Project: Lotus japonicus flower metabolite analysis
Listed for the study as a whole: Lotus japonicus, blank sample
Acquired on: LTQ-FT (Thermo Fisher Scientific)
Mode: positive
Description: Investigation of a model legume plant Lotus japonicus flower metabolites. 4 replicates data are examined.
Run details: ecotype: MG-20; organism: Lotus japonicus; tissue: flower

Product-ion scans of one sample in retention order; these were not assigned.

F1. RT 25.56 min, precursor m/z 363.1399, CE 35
182.957 24
230.898 7
248.848 8
308.997 4
327.889 5
344.721 7
346.097 100
347.105 11

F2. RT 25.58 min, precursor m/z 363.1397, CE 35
183.001 18
230.949 8
248.843 10
327.856 5
344.787 5
346.158 100
347.258 13

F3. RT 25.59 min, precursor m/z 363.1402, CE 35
183.007 14
230.916 7
248.817 9
327.933 5
344.826 5
346.140 100
347.222 13

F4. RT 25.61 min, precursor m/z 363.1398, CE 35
183.046 12
230.973 6
248.868 8
327.840 6
346.175 100
347.165 12

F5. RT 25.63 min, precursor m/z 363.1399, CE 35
182.998 8
230.869 7
248.871 9
327.992 5
346.063 100
347.108 12

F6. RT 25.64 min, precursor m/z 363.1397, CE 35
183.034 8
230.911 7
248.887 9
327.890 6
346.094 100
347.188 13

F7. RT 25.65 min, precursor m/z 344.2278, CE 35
327.160 100
328.147 10

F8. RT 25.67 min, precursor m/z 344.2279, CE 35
327.162 100
328.108 7

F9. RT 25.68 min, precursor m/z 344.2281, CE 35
327.150 100
328.214 8

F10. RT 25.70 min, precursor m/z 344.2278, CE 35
327.138 100
328.194 9

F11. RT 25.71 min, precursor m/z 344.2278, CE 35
327.197 100
328.231 9

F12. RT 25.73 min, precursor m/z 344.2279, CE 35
327.178 100
328.263 7

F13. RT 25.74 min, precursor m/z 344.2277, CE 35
327.213 100
328.303 8

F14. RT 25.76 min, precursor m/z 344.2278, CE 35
327.173 100
328.188 9

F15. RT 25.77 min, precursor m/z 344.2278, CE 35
327.200 100
328.273 8

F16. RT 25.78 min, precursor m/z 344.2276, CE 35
327.154 100
328.183 10

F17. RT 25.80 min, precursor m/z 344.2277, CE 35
327.183 100
328.267 6

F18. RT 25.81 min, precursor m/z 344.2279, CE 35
327.163 100
328.250 8

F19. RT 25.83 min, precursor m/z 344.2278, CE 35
327.147 100
328.181 8

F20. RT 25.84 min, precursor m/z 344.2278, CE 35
327.179 100
328.156 7

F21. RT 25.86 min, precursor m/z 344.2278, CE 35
327.201 100
328.253 7

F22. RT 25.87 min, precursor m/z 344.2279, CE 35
327.159 100
328.129 7

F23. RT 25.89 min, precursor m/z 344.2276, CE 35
327.182 100
328.151 7

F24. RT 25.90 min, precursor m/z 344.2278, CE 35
327.192 100
328.237 7

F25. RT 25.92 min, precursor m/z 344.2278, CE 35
327.210 100
328.151 9

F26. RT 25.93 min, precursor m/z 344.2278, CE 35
327.202 100
328.227 9

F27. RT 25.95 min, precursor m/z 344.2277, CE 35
327.224 100
328.245 11

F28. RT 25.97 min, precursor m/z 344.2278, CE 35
327.162 100
328.213 7

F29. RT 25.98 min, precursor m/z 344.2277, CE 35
327.204 100
328.170 9

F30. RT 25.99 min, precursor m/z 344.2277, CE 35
327.117 100
328.130 12
